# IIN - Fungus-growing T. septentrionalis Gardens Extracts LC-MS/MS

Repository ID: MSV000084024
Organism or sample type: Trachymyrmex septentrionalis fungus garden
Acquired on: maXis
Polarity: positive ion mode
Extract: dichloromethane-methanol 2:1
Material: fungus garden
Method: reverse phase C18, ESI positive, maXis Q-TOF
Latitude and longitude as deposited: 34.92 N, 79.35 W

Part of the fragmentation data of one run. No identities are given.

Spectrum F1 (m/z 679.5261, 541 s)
ions <- data.frame(mz = c(679.5336, 677.4097, 638.8409, 596.4765, 595.4624, 567.3973, 521.3879, 519.3730, 509.3602, 498.2240, 483.3414, 465.3312, 437.3419, 410.2814, 409.2699, 392.2660, 391.2606, 388.8712, 371.2209, 363.2706, 354.2060, 353.2107, 325.2112, 325.1213, 309.1445, 302.1531, 281.9293, 280.1307, 279.1315, 261.1479, 259.2379, 252.1362, 251.1391, 233.1272, 205.1300, 163.1159),
  intensity = c(19, 8, 4, 7, 14, 7, 18, 6, 6, 6, 6, 16, 7, 6, 15, 25, 100, 5, 8, 6, 7, 5, 4, 4, 6, 4, 5, 12, 44, 5, 4, 9, 10, 18, 6, 6))

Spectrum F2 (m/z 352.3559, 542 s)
ions <- data.frame(mz = c(352.3575, 350.1859, 309.1822, 294.1825, 270.2856, 199.9665, 167.9920, 138.1383, 136.0201, 131.1597, 130.1569),
  intensity = c(100, 9, 13, 5, 12, 15, 61, 13, 12, 11, 15))

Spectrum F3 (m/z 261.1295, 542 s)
ions <- data.frame(mz = c(261.1262, 231.1632, 220.0679, 202.8663, 198.0651, 190.0838, 183.8562, 161.0892, 161.0520, 157.0975, 143.0813, 135.0896, 120.0801),
  intensity = c(100, 8, 10, 10, 14, 7, 12, 9, 10, 14, 6, 10, 7))

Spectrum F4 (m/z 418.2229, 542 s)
ions <- data.frame(mz = c(418.2206, 371.3557, 296.1634, 291.2672, 284.2996, 266.2447, 243.2077, 191.1040, 177.1608, 175.0741, 168.9971, 168.9698, 168.0935, 167.9897, 166.9816, 149.1325, 146.9620, 123.1111),
  intensity = c(86, 6, 6, 5, 7, 6, 7, 7, 7, 9, 8, 6, 8, 100, 7, 7, 8, 7))

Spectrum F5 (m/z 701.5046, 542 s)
ions <- data.frame(mz = c(701.5096, 698.4468, 617.4584, 579.3511, 563.5193, 545.4144, 488.3029, 487.3046, 479.3507, 473.0912, 459.3579, 459.3159, 453.2252, 432.2529, 428.2041, 424.2624, 395.1170, 391.1505, 379.2082, 359.0300, 341.1596, 340.2890, 339.1406, 327.0769, 298.1396, 296.2171, 277.0729, 248.0009, 241.1440, 215.1590, 203.1730, 181.0975, 174.9925, 167.9935, 121.0939, 97.1094),
  intensity = c(100, 17, 11, 33, 24, 20, 13, 11, 16, 12, 15, 25, 42, 13, 12, 13, 15, 11, 13, 20, 10, 19, 12, 25, 10, 14, 13, 15, 14, 14, 11, 10, 20, 15, 13, 26))

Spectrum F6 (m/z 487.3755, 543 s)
ions <- data.frame(mz = c(442.3277, 408.3504, 392.3844, 361.2421, 287.0035, 266.1014, 245.1163, 229.1138, 228.0910, 227.1162, 200.1022, 199.1148, 199.0739, 181.1005, 157.0976, 157.0603, 155.0821, 153.0011, 141.0688, 137.0622, 120.9639),
  intensity = c(8, 9, 4, 19, 11, 11, 100, 10, 14, 16, 9, 35, 8, 36, 14, 15, 13, 15, 13, 12, 11))

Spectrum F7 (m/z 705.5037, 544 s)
ions <- data.frame(mz = c(705.5024, 703.5038, 702.4973, 701.4995, 661.3477, 646.4818, 594.4039, 590.4133, 590.3747, 582.3732, 581.3716, 580.8479, 580.3585, 579.3593, 495.2680, 479.3669, 453.2092, 440.2463, 418.2573, 377.1835, 370.1524, 353.2181, 328.0746, 327.0864, 324.1497, 312.2176, 307.1734, 305.1762, 300.1606, 282.1172, 258.1900, 251.0498, 239.2350, 208.8900, 182.0804, 111.1186),
  intensity = c(92, 26, 51, 14, 15, 11, 28, 16, 11, 9, 13, 9, 31, 100, 9, 12, 61, 11, 14, 11, 9, 9, 24, 13, 12, 10, 9, 10, 9, 9, 9, 15, 9, 19, 12, 13))

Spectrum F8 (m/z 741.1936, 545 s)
ions <- data.frame(mz = c(505.1095, 474.9986, 432.0708, 431.0775, 429.0853, 417.0254, 416.0280, 415.0316, 361.0204, 360.0262, 359.0270, 356.0610, 355.0627, 347.9839, 345.9715, 344.9687, 342.0096, 341.0156, 326.9698, 301.0515, 300.0625, 299.0583, 285.0107, 283.0446, 282.0477, 281.0486, 267.0069, 240.0927, 239.0893, 225.0408, 221.0803, 207.0288, 168.0533, 167.0537, 149.0423, 147.0628),
  intensity = c(6, 9, 6, 8, 7, 10, 9, 38, 8, 21, 50, 11, 22, 6, 10, 31, 8, 55, 12, 18, 21, 100, 17, 13, 22, 84, 6, 12, 17, 35, 25, 17, 6, 26, 38, 22))

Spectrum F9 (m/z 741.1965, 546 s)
ions <- data.frame(mz = c(463.9529, 429.0853, 417.0293, 416.0045, 415.0367, 361.0255, 360.0249, 359.0287, 357.0656, 355.0667, 344.9721, 342.0144, 341.0112, 326.9715, 301.0547, 300.0653, 299.0583, 293.0918, 285.0092, 283.0430, 282.0463, 281.0502, 278.1448, 269.0085, 239.0886, 225.0376, 221.0771, 208.2119, 185.1146, 173.0833, 168.0371, 167.0508, 151.0411, 149.0409, 147.0675, 109.1382),
  intensity = c(7, 11, 9, 8, 34, 7, 8, 38, 8, 21, 25, 21, 57, 10, 14, 16, 100, 8, 24, 14, 17, 71, 8, 8, 18, 32, 18, 8, 7, 8, 8, 15, 8, 35, 20, 11))

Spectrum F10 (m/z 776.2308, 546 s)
ions <- data.frame(mz = c(773.4994, 721.5287, 720.5129, 719.6548, 719.5163, 719.4644, 608.2910, 594.3763, 593.3730, 467.2321, 430.0846, 429.0557, 418.9904, 372.0934, 371.1065, 359.0624, 359.0199, 357.0641, 356.0703, 355.0687, 342.0143, 341.0182, 305.1462, 299.0572, 285.0023, 281.0513, 267.0080, 266.9960, 243.0729, 226.0441, 225.0392, 223.0649, 210.8855, 181.0445, 170.9479, 167.9915),
  intensity = c(14, 17, 19, 14, 91, 14, 13, 13, 34, 16, 12, 13, 15, 22, 27, 14, 42, 40, 44, 100, 30, 31, 12, 34, 21, 12, 17, 13, 15, 17, 13, 46, 14, 22, 13, 15))

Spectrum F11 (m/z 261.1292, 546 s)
ions <- data.frame(mz = c(261.1262, 220.1048, 187.0484, 176.0871),
  intensity = c(100, 9, 10, 12))

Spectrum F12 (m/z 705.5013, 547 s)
ions <- data.frame(mz = c(703.5083, 702.5089, 646.4521, 594.3935, 581.3596, 580.3557, 579.3843, 579.3370, 566.4612, 563.5143, 550.4021, 455.2335, 454.2230, 453.2214, 438.2947, 431.1306, 370.1546, 357.0626, 327.0766, 325.2432, 306.1399, 265.1734, 253.0890, 237.1044, 228.1941, 226.0368, 224.0856, 206.1489, 181.1239, 177.0853, 175.0948, 167.9982, 152.0805, 148.0543, 139.0731, 109.1116),
  intensity = c(24, 25, 23, 44, 47, 100, 59, 28, 25, 36, 28, 24, 25, 85, 23, 25, 26, 24, 98, 26, 26, 27, 24, 41, 25, 28, 32, 31, 24, 68, 26, 26, 23, 27, 25, 23))

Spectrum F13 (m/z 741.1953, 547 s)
ions <- data.frame(mz = c(738.4824, 577.4101, 571.2901, 444.2611, 415.0409, 400.9582, 395.2072, 373.1150, 359.0296, 355.9481, 343.0056, 342.0110, 341.2124, 341.0228, 301.0416, 300.0662, 299.0618, 290.1747, 289.1639, 287.0168, 285.0068, 282.0897, 282.0508, 281.0478, 263.1904, 263.1353, 257.0619, 222.0928, 221.0790, 210.1263, 167.0506, 163.1124, 160.0604, 149.0615, 147.0636, 125.0643),
  intensity = c(50, 20, 18, 24, 35, 17, 21, 26, 65, 18, 19, 39, 24, 63, 23, 23, 100, 42, 27, 18, 28, 17, 23, 37, 17, 19, 18, 20, 26, 20, 74, 25, 19, 24, 23, 23))

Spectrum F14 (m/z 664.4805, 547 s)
ions <- data.frame(mz = c(664.4805, 662.4968, 662.3506, 662.2947, 661.4794, 626.5072, 625.4161, 622.0276, 553.3596, 552.3489, 552.2949, 540.0145, 508.3607, 495.2335, 493.3283, 492.3355, 440.2353, 436.2737, 418.2832, 390.2646, 352.2710, 348.2096, 334.2055, 325.1435, 324.2375, 303.2317, 288.1307, 278.1382, 262.1489, 257.2307, 216.1373, 209.0753, 193.1269, 167.1048, 161.1176, 150.0522),
  intensity = c(100, 9, 11, 7, 8, 7, 6, 35, 10, 79, 16, 9, 7, 7, 9, 13, 31, 9, 7, 7, 7, 9, 13, 7, 7, 12, 7, 23, 8, 7, 16, 6, 8, 7, 8, 7))

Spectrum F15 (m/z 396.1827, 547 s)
ions <- data.frame(mz = c(394.3359, 316.0316, 299.2290, 271.0113, 226.0638, 201.9557, 200.9657, 199.9653, 199.9382, 198.1842, 173.0890, 168.9760, 167.9847, 167.9655, 167.0283, 166.9830, 165.9746, 117.0671, 109.0913),
  intensity = c(9, 3, 5, 4, 4, 8, 15, 100, 7, 5, 4, 8, 4, 3, 8, 42, 47, 4, 5))

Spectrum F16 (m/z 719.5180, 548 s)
ions <- data.frame(mz = c(719.5093, 716.5223, 661.4839, 609.3666, 594.3846, 593.3781, 580.3693, 579.3633, 578.5073, 577.5163, 557.2721, 535.2127, 511.3011, 483.1933, 467.2490, 454.2369, 453.2156, 449.3079, 414.2750, 402.2611, 400.0076, 391.2100, 341.1581, 332.1481, 327.0812, 291.0830, 267.0888, 256.0243, 249.0753, 211.0837, 205.0883, 197.1279, 194.1232, 182.8685, 135.1214, 119.0856),
  intensity = c(98, 19, 15, 11, 17, 100, 25, 43, 9, 12, 9, 16, 11, 12, 9, 16, 32, 13, 10, 15, 10, 10, 26, 12, 54, 13, 25, 11, 11, 11, 13, 11, 11, 14, 13, 13))

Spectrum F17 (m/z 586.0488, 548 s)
ions <- data.frame(mz = c(586.0526, 584.4368, 583.4402, 583.2989, 562.2789, 559.0141, 558.0825, 558.0148, 538.0288, 514.3592, 455.9895, 411.9854, 402.2380, 394.0239, 393.0494, 358.2112, 355.1714, 347.1729, 331.9646, 330.0186, 301.1967, 301.1453, 274.9290, 248.9399, 203.1351, 186.1345, 185.1350, 179.1503, 174.1339, 173.1309, 166.1275, 164.9557, 159.1107, 152.0334, 131.0844, 109.0978),
  intensity = c(28, 8, 8, 10, 8, 19, 10, 100, 10, 15, 21, 12, 11, 9, 11, 8, 10, 12, 10, 12, 16, 9, 14, 11, 9, 10, 40, 12, 34, 87, 14, 10, 17, 16, 10, 16))

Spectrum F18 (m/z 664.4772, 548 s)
ions <- data.frame(mz = c(664.4765, 662.4985, 662.4496, 662.3566, 604.4653, 553.3557, 552.3507, 552.2752, 551.3770, 550.3807, 548.3946, 535.2931, 510.3422, 492.3336, 479.2331, 440.2272, 437.2720, 431.1427, 398.2111, 396.2364, 380.2078, 362.1928, 334.1996, 327.0771, 324.1427, 303.2258, 290.2084, 285.8248, 278.1371, 261.1674, 260.1231, 258.2278, 257.2259, 234.1437, 217.1413, 135.1154),
  intensity = c(100, 14, 10, 7, 8, 14, 62, 6, 11, 10, 6, 6, 9, 8, 6, 17, 7, 7, 8, 9, 9, 8, 15, 8, 16, 8, 6, 7, 22, 6, 8, 9, 11, 11, 6, 7))

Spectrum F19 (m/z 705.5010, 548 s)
ions <- data.frame(mz = c(705.4978, 681.4729, 623.9337, 613.3294, 604.4507, 595.3923, 594.3969, 580.3607, 579.3596, 563.5104, 517.2780, 482.2761, 455.2137, 454.2820, 454.2256, 453.2112, 439.3050, 438.2789, 436.2601, 420.2739, 372.2511, 355.0613, 328.0759, 327.0742, 324.1310, 285.8112, 262.1383, 260.1288, 251.0281, 244.1316, 236.0559, 217.1053, 216.1331, 178.0839, 167.9965, 143.0763),
  intensity = c(65, 11, 16, 12, 14, 14, 49, 40, 100, 15, 12, 30, 18, 14, 23, 58, 11, 21, 17, 11, 13, 20, 13, 59, 22, 12, 12, 20, 11, 12, 17, 18, 13, 13, 13, 18))

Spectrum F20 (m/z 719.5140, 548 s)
ions <- data.frame(mz = c(719.5092, 717.5311, 716.5319, 661.4515, 661.3553, 607.3882, 595.3785, 594.3785, 593.3737, 583.3051, 580.3588, 579.3549, 549.3369, 485.3595, 467.2321, 454.2163, 453.2158, 368.1802, 332.1558, 328.0842, 327.0724, 308.1483, 294.2831, 292.1201, 281.2201, 271.1043, 267.0799, 265.0591, 257.1076, 249.0742, 247.0530, 245.1162, 214.0641, 203.0807, 193.0809, 97.1073),
  intensity = c(100, 28, 12, 18, 27, 14, 12, 28, 68, 17, 11, 30, 11, 11, 39, 16, 40, 13, 13, 17, 77, 26, 13, 12, 13, 12, 22, 16, 12, 14, 11, 13, 11, 11, 19, 12))

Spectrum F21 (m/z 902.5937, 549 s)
ions <- data.frame(mz = c(902.5927, 900.9597, 900.5616, 899.6020, 899.4221, 845.5158, 842.5938, 841.5633, 840.5327, 765.6161, 738.4821, 735.5307, 734.4481, 676.4691, 621.3057, 564.2432, 532.3233, 520.3222, 509.3610, 500.3767, 472.2176, 467.2002, 462.2387, 432.2024, 388.1779, 360.1952, 346.1483, 335.1813, 295.2772, 267.1247, 255.1070, 243.0925, 237.2022, 191.1367, 190.9029, 143.0816),
  intensity = c(100, 7, 12, 13, 9, 9, 24, 8, 7, 8, 10, 13, 9, 7, 11, 7, 11, 8, 8, 8, 7, 11, 9, 10, 8, 8, 10, 7, 9, 11, 9, 11, 7, 8, 7, 7))

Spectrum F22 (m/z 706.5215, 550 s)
ions <- data.frame(mz = c(706.5234, 702.4938, 595.4033, 594.4001, 580.3595, 579.3574, 576.3797, 576.0823, 548.4032, 483.2849, 482.2817, 482.1540, 464.2617, 454.2259, 453.2248, 446.2488, 438.2787, 436.2815, 428.2304, 418.2593, 376.2403, 352.1404, 334.1286, 333.2799, 327.0751, 324.1414, 307.1328, 306.1314, 288.1295, 280.1545, 278.1115, 252.0882, 211.2668, 193.1151, 165.1681, 117.0892),
  intensity = c(100, 10, 26, 53, 18, 15, 6, 6, 7, 15, 32, 7, 9, 9, 20, 6, 8, 12, 6, 10, 8, 16, 11, 6, 7, 8, 7, 28, 7, 8, 8, 6, 7, 13, 8, 7))

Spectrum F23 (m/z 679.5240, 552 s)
ions <- data.frame(mz = c(679.5289, 677.4083, 597.4731, 596.4623, 595.4684, 567.3925, 522.3929, 521.3870, 511.1509, 485.3470, 483.3436, 466.3351, 465.4542, 465.3241, 419.3280, 419.2061, 410.2672, 409.2651, 392.2508, 391.2533, 371.2257, 364.2629, 353.2042, 336.2018, 336.1676, 335.1975, 307.1995, 297.1484, 286.1793, 282.1859, 280.1372, 279.1273, 234.1214, 233.1301, 206.1111, 188.1010),
  intensity = c(37, 11, 9, 9, 37, 9, 8, 20, 8, 7, 27, 37, 8, 30, 8, 8, 16, 9, 16, 100, 12, 11, 17, 22, 9, 57, 10, 13, 7, 9, 11, 30, 8, 8, 9, 11))

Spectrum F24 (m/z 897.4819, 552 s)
ions <- data.frame(mz = c(893.9514, 769.3256, 731.4137, 719.5009, 712.2720, 701.4579, 676.3647, 675.3629, 626.4175, 620.3027, 619.2885, 565.2273, 564.2244, 563.2273, 559.3549, 554.1994, 527.2922, 513.1789, 471.2323, 467.2001, 459.2032, 447.3347, 444.2126, 415.1710, 388.1835, 382.1919, 377.8685, 364.1628, 347.3147, 334.2375, 229.1097, 217.0963, 207.0548, 206.1205, 149.0573, 145.1255),
  intensity = c(12, 9, 9, 9, 8, 10, 15, 61, 10, 23, 66, 8, 58, 100, 9, 10, 15, 10, 23, 9, 9, 11, 8, 28, 11, 9, 10, 9, 8, 10, 8, 12, 9, 9, 10, 15))

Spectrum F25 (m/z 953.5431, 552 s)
ions <- data.frame(mz = c(843.5823, 788.4979, 765.1531, 758.5044, 733.4238, 732.4130, 731.4999, 731.4223, 711.3044, 697.3707, 676.3525, 675.3547, 621.2693, 620.2949, 619.2907, 583.2241, 569.3060, 565.2353, 563.2355, 553.2840, 504.2194, 454.2200, 452.1841, 416.2028, 416.1725, 415.1766, 365.2786, 355.0775, 315.1230, 247.1030, 218.1053, 205.1236, 164.1152, 163.1132, 111.0423, 107.0450),
  intensity = c(6, 9, 6, 7, 9, 7, 8, 35, 7, 9, 9, 39, 8, 28, 33, 7, 12, 9, 100, 9, 7, 9, 12, 8, 11, 9, 8, 6, 8, 8, 7, 15, 11, 19, 12, 12))

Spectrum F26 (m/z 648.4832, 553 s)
ions <- data.frame(mz = c(648.4834, 646.2499, 490.3522, 469.3653, 468.2313, 416.2658, 409.3238, 406.2273, 379.2350, 378.2251, 360.2133, 350.1550, 338.2499, 337.2367, 332.2161, 322.1601, 309.2023, 304.1530, 295.2324, 291.1938, 287.1454, 286.1435, 276.1570, 265.1758, 246.1243, 245.1214, 235.1294, 227.1078, 226.1261, 207.1402, 197.0613, 193.1188, 190.1206, 178.0902, 177.0886, 124.0794),
  intensity = c(41, 10, 21, 15, 7, 12, 8, 39, 29, 74, 22, 26, 13, 39, 18, 18, 32, 31, 9, 10, 10, 81, 8, 40, 10, 16, 8, 11, 23, 12, 8, 51, 23, 23, 100, 8))

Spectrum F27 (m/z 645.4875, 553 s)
ions <- data.frame(mz = c(598.4402, 588.4123, 546.4073, 536.3489, 497.3638, 491.3445, 490.3499, 470.3492, 469.3458, 463.3042, 424.2215, 406.2181, 397.2910, 388.2193, 378.2235, 337.2323, 332.2158, 325.2073, 323.1736, 322.1715, 310.2006, 309.2028, 286.1378, 279.1657, 265.1746, 255.2101, 237.1405, 194.1167, 193.1135, 190.1227, 188.1031, 181.9398, 181.0535, 178.0887, 177.0858, 176.1044),
  intensity = c(4, 4, 4, 5, 4, 5, 14, 4, 14, 7, 4, 8, 6, 4, 35, 22, 8, 4, 5, 4, 5, 36, 20, 4, 13, 4, 4, 7, 26, 19, 6, 4, 5, 16, 100, 6))

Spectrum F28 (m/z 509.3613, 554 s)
ions <- data.frame(mz = c(503.2816, 494.8613, 491.2816, 469.3464, 466.3708, 464.3301, 398.2485, 397.2290, 393.8075, 385.4710, 371.7942, 363.7954, 318.7859, 285.1643, 285.1058, 271.2741, 256.2677, 244.1935, 240.1422, 224.2318, 167.9936, 160.1150, 155.1419, 152.1395, 124.0169),
  intensity = c(14, 18, 17, 27, 22, 8, 16, 100, 10, 21, 18, 11, 17, 10, 27, 16, 22, 18, 26, 22, 32, 13, 19, 24, 15))

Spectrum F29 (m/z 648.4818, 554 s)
ions <- data.frame(mz = c(648.4875, 646.2570, 546.4085, 491.3657, 490.3593, 434.2879, 407.2467, 407.2198, 406.2245, 380.2276, 379.2264, 378.2244, 360.2187, 350.1523, 332.2169, 332.1500, 322.1658, 305.1589, 304.1547, 288.1509, 287.1531, 286.1440, 258.1520, 246.1137, 245.1165, 244.1332, 240.1351, 227.1015, 226.1206, 217.1221, 199.1106, 190.1212, 177.0869, 176.1026, 161.0869, 113.1329),
  intensity = c(23, 10, 6, 7, 9, 14, 7, 8, 49, 10, 11, 79, 17, 9, 21, 6, 27, 9, 56, 9, 11, 100, 9, 9, 29, 13, 8, 6, 13, 17, 6, 43, 22, 10, 6, 6))

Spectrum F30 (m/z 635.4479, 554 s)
ions <- data.frame(mz = c(635.4521, 633.4371, 580.3774, 577.3944, 542.3395, 533.4088, 524.3229, 523.3217, 522.3481, 521.3680, 521.3129, 502.2654, 501.3244, 501.2664, 469.2090, 468.3558, 466.2503, 440.3429, 397.1031, 367.3676, 366.3706, 348.1934, 324.2397, 323.2297, 317.2012, 286.1466, 233.0310, 198.2254, 194.1328, 185.1342, 173.1424, 170.9754, 161.1034, 125.0973, 111.1134, 110.0702),
  intensity = c(100, 60, 3, 3, 4, 3, 6, 37, 7, 3, 29, 3, 3, 13, 3, 3, 3, 4, 3, 3, 3, 3, 3, 4, 3, 3, 3, 4, 2, 4, 4, 4, 4, 4, 3, 4))
